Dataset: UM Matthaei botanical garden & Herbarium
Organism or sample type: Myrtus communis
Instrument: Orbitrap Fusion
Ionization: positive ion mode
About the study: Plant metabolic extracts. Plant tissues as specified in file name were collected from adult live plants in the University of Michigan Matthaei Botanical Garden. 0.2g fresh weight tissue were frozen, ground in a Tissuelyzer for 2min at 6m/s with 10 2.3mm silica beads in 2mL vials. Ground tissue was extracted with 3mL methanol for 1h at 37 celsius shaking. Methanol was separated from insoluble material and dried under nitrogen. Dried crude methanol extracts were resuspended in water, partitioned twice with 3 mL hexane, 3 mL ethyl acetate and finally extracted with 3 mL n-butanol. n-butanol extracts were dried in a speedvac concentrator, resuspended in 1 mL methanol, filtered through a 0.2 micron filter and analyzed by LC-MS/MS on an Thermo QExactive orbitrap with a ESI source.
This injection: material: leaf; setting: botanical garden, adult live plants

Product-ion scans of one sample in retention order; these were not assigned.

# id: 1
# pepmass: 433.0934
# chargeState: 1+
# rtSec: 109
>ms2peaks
85.0289|3
90.0555|100
91.0587|22
145.0497|2
163.0600|2
181.0713|3
365.1054|32
387.0825|2

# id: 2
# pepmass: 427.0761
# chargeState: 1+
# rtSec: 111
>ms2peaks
57.0105|4
70.9847|4
130.1586|4
158.9971|6
170.9972|9
182.9968|6
189.0077|18
191.9964|4
201.0068|21
219.0184|8
237.0287|7
243.0191|19
247.0114|6
261.0281|100
265.0244|18
265.0951|5
273.0289|13
279.0385|70
291.0370|24
321.0498|44
351.0618|6
427.0781|19

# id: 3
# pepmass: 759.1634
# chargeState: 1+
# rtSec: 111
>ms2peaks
52.8931|4
58.9670|6
67.9304|5
97.0994|6
210.1044|6
261.0287|54
273.0289|14
279.0396|30
291.0385|17
321.0485|58
351.0597|14
381.0709|30
399.0804|32
417.0471|92
435.0598|15
441.0927|100
561.3481|8
645.7436|7
685.8574|7

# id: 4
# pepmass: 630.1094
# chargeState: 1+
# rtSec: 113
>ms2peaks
55.9348|3
57.0390|3
89.1007|3
153.8587|4
157.9671|4
186.8131|4
199.9760|9
234.2362|4
253.9873|13
263.9930|6
273.0053|7
306.0027|29
318.0027|12
340.0240|5
346.0354|9
348.0499|51
361.9919|20
364.0087|66
380.0036|6
392.0385|7
394.0555|100
395.9996|8
405.4642|4
420.0339|5
438.0453|54
532.4510|4
538.0889|4

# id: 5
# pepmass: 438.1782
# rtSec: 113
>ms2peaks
114.0774|5
175.9763|15
199.9766|13
253.9869|22
263.9917|36
271.9981|8
286.0134|8
306.0033|78
318.0036|40
335.0059|10
346.0338|14
348.0507|61
361.9517|8
361.9898|26
364.0085|100
364.0493|3
380.0031|7
392.0427|15
394.0557|63
395.9968|10
425.9093|6
438.1754|10

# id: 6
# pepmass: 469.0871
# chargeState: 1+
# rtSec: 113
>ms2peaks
67.9485|2
98.0086|3
116.0013|2
171.0661|3
175.1513|3
184.1280|2
205.0020|5
213.0088|5
231.0178|6
249.0280|14
255.0297|2
267.0381|9
277.0233|29
285.0488|7
295.0332|62
309.0491|4
313.0445|7
319.0332|9
337.0431|6
345.0486|7
358.6808|3
387.0608|13
405.0701|100
423.0806|52
441.0917|25

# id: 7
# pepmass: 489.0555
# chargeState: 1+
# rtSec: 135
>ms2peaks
68.9024|5
70.0717|6
79.9560|5
158.9964|8
174.9916|26
193.0017|28
217.0022|17
219.0180|19
235.0118|9
237.0286|11
259.0132|7
266.0843|7
268.9982|8
287.0051|8
296.9879|9
319.0332|26
341.0164|17
369.0124|100
371.0281|10
387.0237|34
389.0398|32
456.1647|8

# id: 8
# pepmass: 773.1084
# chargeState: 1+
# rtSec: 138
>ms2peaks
230.8399|7
244.9973|7
252.0738|8
337.9690|8
338.0047|16
365.0190|15
383.0278|37
401.0408|38
425.2103|7
513.0576|7
514.7150|8
535.0385|100
553.0496|29
575.0858|13
628.9435|8
745.8135|9

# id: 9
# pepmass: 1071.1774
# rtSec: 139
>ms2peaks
365.0188|4
383.0280|15
401.0398|17
535.0393|100
539.0704|5
553.0511|20
555.0654|13
555.5672|2
557.0812|8
571.0582|9
575.0897|9
727.1020|56

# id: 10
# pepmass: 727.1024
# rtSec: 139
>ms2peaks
108.0044|3
226.9870|6
231.0179|8
244.9975|4
249.0280|5
284.7225|3
337.2165|3
338.0253|6
365.0176|12
367.0626|5
378.9943|4
383.0276|47
392.0305|4
401.0393|41
405.0714|4
419.0507|10
461.0489|5
470.0571|5
535.0390|100
553.0495|23
555.0637|14
557.0839|8
571.0601|8
575.0913|7
727.0957|9

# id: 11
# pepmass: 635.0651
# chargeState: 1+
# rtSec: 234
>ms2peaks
53.0085|2
63.9667|3
116.0915|3
144.8491|3
153.0184|59
277.0341|57
299.8236|4
301.0336|4
303.0114|4
345.0224|4
453.0436|5
509.2004|4
534.2589|4
591.0537|3
635.0674|100

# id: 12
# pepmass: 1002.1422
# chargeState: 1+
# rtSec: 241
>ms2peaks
77.9306|3
127.0388|15
153.0183|100
277.0344|64
303.0130|18
319.0082|14
321.7415|4
337.0193|30
440.8192|4
442.8326|3
604.0041|3
615.0598|4
633.0710|9
773.9297|3
909.3353|5
935.0815|10
953.0873|11

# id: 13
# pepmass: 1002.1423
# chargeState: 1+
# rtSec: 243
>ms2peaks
102.0724|3
127.0393|12
141.0541|3
153.0183|100
186.9376|3
243.1963|3
259.0293|3
277.0346|59
303.0137|25
319.0080|11
335.0399|5
337.0177|27
391.2359|3
511.7112|3
583.3426|4
615.0645|6
623.9473|3
633.0679|6
647.0825|5
713.3906|4
896.2436|4
935.0735|11
937.3470|3
953.0846|11

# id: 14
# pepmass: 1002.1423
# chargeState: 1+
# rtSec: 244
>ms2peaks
78.0216|3
127.0394|15
153.0182|100
277.0341|75
303.0132|27
319.0062|14
337.0196|28
615.0625|7
633.0715|8
831.2945|3
832.4210|4
902.0935|3
935.0822|15
953.0795|12

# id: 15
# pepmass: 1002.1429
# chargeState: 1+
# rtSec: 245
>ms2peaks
127.0391|13
153.0183|100
163.1291|5
277.0347|73
303.0139|22
319.0081|10
337.0175|26
337.9028|14
337.9396|8
626.9745|6
935.0829|14
953.0872|10
981.5164|6

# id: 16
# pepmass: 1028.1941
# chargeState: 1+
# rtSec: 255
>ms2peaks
81.0342|2
109.0287|4
127.0390|8
153.0182|62
171.0288|2
259.0239|3
277.0342|100
297.0608|4
303.0135|33
315.0722|4
321.0237|3
385.0552|2
617.0782|3

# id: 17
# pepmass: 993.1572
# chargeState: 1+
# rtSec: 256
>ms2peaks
81.0341|4
109.0289|6
127.0388|11
153.0182|85
171.0286|2
259.0228|3
275.0189|4
277.0342|100
297.0592|3
303.0134|51
321.0244|3
357.0588|2
411.0316|2
617.0765|3

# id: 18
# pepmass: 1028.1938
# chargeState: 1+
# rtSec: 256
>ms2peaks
81.0341|3
109.0287|4
127.0391|8
153.0182|63
171.0289|2
259.0236|3
275.0181|2
277.0342|100
297.0606|4
303.0134|33
315.0724|4
321.0239|3
385.0550|3
617.0773|4

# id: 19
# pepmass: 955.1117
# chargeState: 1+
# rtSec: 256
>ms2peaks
127.0393|4
153.0181|35
154.0218|3
237.9778|3
259.0235|5
274.1840|3
277.0341|100
278.0381|17
303.0130|18
304.0164|4
323.8766|3
337.9460|4
359.0221|3
363.3971|3
383.8277|3
897.2568|3

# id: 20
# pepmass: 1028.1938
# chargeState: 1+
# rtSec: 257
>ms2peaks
81.0341|2
109.0287|4
127.0392|8
153.0182|66
259.0232|3
277.0341|100
297.0602|4
303.0135|30
315.0708|5
321.0235|3
385.0557|2
411.0350|2
617.0754|4

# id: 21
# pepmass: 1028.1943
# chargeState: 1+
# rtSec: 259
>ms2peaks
109.0283|4
127.0391|8
153.0182|63
213.9617|2
277.0342|100
297.0605|2
303.0130|27
315.0722|4
321.0248|2
385.0527|3
617.0767|4
673.1281|4
747.1823|3
777.4680|2

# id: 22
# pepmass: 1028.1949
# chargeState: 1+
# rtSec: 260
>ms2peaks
81.0341|3
97.9955|3
99.9624|3
109.0290|4
127.0391|6
153.0183|55
171.0302|3
243.0621|3
277.0342|100
303.0146|27
315.0703|3
334.9574|3
357.0608|3
425.3801|3
452.3753|3
617.0784|4

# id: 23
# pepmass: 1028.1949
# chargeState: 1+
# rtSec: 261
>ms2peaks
81.0341|5
109.0285|4
127.0391|6
153.0183|59
259.0250|3
277.0341|100
281.9403|2
303.0137|29
305.9426|3
315.0703|3
335.7299|2
471.3734|2
500.1937|2
617.0764|4

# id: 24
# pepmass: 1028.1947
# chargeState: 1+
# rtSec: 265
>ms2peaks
81.0342|2
109.0292|3
127.0391|7
153.0182|55
255.0510|2
259.0243|3
277.0342|100
297.0608|4
303.0134|28
315.0727|3
321.0253|2

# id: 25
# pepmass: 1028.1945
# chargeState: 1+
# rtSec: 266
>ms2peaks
81.0341|3
109.0287|4
127.0391|9
153.0182|64
171.0286|2
259.0234|3
277.0342|100
297.0605|4
303.0135|33
315.0721|5
321.0236|3
385.0551|2
617.0771|4

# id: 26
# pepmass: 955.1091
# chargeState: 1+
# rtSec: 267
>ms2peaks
88.9524|3
127.0393|5
149.9110|3
153.0184|29
277.0046|6
277.0345|100
278.0384|9
297.0627|4
303.0143|12
374.9379|5
894.2245|4

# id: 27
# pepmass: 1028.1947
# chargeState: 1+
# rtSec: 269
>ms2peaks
81.0342|4
99.0442|2
109.0286|5
127.0390|8
153.0182|65
259.0228|2
277.0343|100
297.0602|4
303.0136|30
315.0724|2
321.0233|3
357.0623|2
429.0446|2
617.0754|3
673.1370|2

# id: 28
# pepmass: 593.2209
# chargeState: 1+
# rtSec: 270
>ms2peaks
137.1153|2
201.0362|6
203.0525|12
234.0862|16
235.0951|7
235.7886|3
356.0024|3
383.1453|20
440.9105|3
593.2205|100

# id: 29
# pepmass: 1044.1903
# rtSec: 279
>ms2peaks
153.0182|65
209.8372|2
235.0238|3
259.0243|4
277.0343|100
279.0496|3
303.0135|26
319.0092|17
321.0233|4
337.0191|52
369.3939|3
385.0556|7
411.0324|4
429.0455|7
445.0396|5
463.0467|5
552.1309|3
615.0626|10
633.0718|11
646.2436|8
935.0764|23
953.0903|46
1009.1616|8

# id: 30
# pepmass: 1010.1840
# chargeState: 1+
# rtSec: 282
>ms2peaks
153.0182|45
255.0499|22
273.0392|2
277.0343|45
289.0337|3
299.0177|3
301.0353|8
303.0143|13
315.0153|6
317.0270|2
327.0150|5
328.9933|2
345.0240|100
367.0034|2
367.0455|3
369.0244|5
385.0552|4
393.0233|3
411.0349|15
575.0657|4

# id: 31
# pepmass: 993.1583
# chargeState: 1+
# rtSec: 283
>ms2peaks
90.9983|3
104.0824|3
120.9862|3
148.0511|4
153.0181|75
255.0489|25
277.0338|74
289.0348|7
299.0199|6
301.0363|11
303.0149|17
315.0137|10
327.0142|11
328.9958|4
337.9145|7
337.9511|8
343.0102|6
345.0241|100
411.0348|24
515.7347|4
596.5863|4
650.2977|4
745.9445|5
927.3348|4

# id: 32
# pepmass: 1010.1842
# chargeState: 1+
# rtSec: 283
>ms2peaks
153.0182|45
255.0496|21
277.0343|45
289.0358|3
299.0188|2
301.0342|12
303.0138|11
315.0123|7
317.0305|3
327.0149|5
328.9931|3
345.0240|100
355.0429|2
367.0463|3
371.0042|3
381.0225|3
385.0567|3
393.0252|3
411.0345|16
575.0692|4

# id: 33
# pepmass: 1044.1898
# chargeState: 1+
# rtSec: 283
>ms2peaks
101.9579|6
109.0289|7
127.0389|31
153.0184|93
269.0072|7
277.0338|100
284.8504|7
294.7162|7
303.0133|28
313.1436|8
319.0088|23
337.0192|49
374.3566|8
483.4978|8
657.2537|8
747.2884|8
907.6929|8
935.0914|12
953.0756|13

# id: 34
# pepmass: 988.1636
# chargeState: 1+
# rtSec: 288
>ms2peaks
127.0391|9
153.0183|100
205.0489|5
233.0441|12
253.0343|12
261.0395|12
279.0492|3
361.0552|2
801.1140|3

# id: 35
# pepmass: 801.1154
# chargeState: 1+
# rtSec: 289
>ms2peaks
127.0391|10
153.0183|100
205.0497|3
233.0450|5
235.0233|3
253.0345|9
261.0396|11
623.2931|2
628.6457|2

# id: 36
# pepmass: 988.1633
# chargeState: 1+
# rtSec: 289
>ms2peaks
79.0479|2
108.0595|2
127.0392|8
153.0182|100
205.0499|5
233.0445|13
253.0352|12
261.0400|16
289.9102|3
337.9298|4
337.9648|5
437.6960|3
454.8124|3
753.5505|3
855.8782|3

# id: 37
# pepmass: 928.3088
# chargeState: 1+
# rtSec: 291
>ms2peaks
81.0776|3
88.9732|3
191.1433|8
193.1604|6
221.1536|21
237.1488|16
277.0345|100
277.0642|6
303.0135|24
321.0219|6
337.9218|5
337.9577|9
337.9941|4
447.1954|5
451.5533|4
509.6045|5
864.0897|5

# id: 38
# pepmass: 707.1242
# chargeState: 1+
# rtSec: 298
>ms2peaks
153.0182|45
191.0354|5
221.0461|5
231.0290|8
247.0239|20
259.0236|8
329.0299|5
359.0392|7
365.0301|6
369.0238|6
385.0187|5
393.0265|6
394.0332|9
435.0375|8
445.0171|4
461.0120|15
463.0302|5
489.0115|5
541.0456|5
553.0420|9
569.0357|13
571.0497|25
587.0457|99
597.0305|100
615.0406|90
615.1371|6
633.0505|26
689.1199|6

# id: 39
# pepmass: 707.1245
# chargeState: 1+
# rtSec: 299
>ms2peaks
96.9082|5
104.9362|6
153.0182|52
247.0245|17
303.7958|5
337.3699|7
385.0196|11
489.0104|8
553.0437|12
569.0402|11
571.0532|21
587.0444|99
597.0297|100
597.1198|8
615.0410|73
633.0529|24

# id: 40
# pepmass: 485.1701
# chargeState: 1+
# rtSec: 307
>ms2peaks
76.0999|8
153.0184|17
169.0862|24
170.0898|17
317.0850|43
363.6559|10
439.1642|100
457.1732|58

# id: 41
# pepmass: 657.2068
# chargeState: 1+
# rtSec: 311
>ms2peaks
50.9463|4
53.0430|4
54.9882|5
93.1014|5
151.8603|6
315.0753|8
337.9690|10
338.0118|8
338.0762|7
405.0939|6
431.1383|8
459.1938|14
477.2026|23
528.8132|8
611.1999|100
629.2111|28

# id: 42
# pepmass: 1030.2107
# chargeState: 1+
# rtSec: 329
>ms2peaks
127.0391|12
153.0182|100
205.0496|3
221.0081|4
233.0449|10
261.0395|11
321.0247|3
447.0577|2
843.1593|4

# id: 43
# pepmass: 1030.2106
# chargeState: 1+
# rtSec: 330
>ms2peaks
127.0392|13
153.0183|100
205.0485|3
221.0078|3
233.0441|9
261.0396|12
321.0243|4
843.1570|4

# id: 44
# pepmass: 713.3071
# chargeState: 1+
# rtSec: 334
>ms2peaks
93.0199|2
158.9965|4
177.0079|2
205.0016|5
265.0230|5
353.1274|11
356.2991|2
371.1382|26
399.1325|100
413.3538|2
432.2310|2
529.7932|2

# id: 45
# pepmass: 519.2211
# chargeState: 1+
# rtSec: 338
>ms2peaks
130.0995|3
205.0474|24
260.0623|3
266.0751|19
267.0836|4
278.0085|3
341.3741|3
408.8321|5
519.2197|100

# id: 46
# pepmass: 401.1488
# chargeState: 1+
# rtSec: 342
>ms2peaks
82.8857|4
126.0040|5
159.0757|4
338.0221|9
355.1424|20
373.1534|100
377.3277|5
401.1480|89

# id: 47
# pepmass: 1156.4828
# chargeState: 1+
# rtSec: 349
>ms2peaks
82.8846|4
91.8950|5
137.0963|5
139.1113|6
191.1433|13
193.1588|12
221.1532|37
237.1483|26
277.0340|100
303.0129|41
321.0247|8
338.0303|15
465.0660|16
520.6408|6
568.0655|5
591.0975|5
687.0748|5
745.9894|7
1020.9194|5
1060.1454|5

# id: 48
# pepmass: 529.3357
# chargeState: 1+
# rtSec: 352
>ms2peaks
315.6905|11
338.0075|18
345.6667|7
529.3348|100

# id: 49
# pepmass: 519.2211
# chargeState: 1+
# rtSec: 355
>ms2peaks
97.0188|2
205.0472|22
266.0761|13
337.9986|5
338.0405|6
519.2200|100

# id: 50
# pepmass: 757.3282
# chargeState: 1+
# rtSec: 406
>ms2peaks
85.0290|11
86.0971|3
97.0288|3
127.0389|5
145.0493|7
179.0696|8
184.0733|69
185.0769|9
197.0809|100
209.0802|2
221.0799|8
237.1485|11
239.0914|10
263.0908|8
275.0911|5
287.0918|3
293.1031|2
305.1032|4
313.9141|3
323.1122|8
341.1233|11
415.2112|44
433.2216|8
439.2110|4
457.2217|7
559.2529|5
577.2620|3

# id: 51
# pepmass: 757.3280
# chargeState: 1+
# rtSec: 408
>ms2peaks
85.0290|9
86.0968|3
127.0391|4
145.0501|3
179.0703|6
184.0734|100
185.0770|11
197.0809|92
221.0809|5
237.1482|6
239.0911|10
263.0914|8
266.7083|2
275.0918|4
305.1019|5
323.1133|4
341.1244|12
415.2105|50
433.2206|6
439.2150|3
457.2210|6
481.2206|4
517.1591|2
548.6967|2
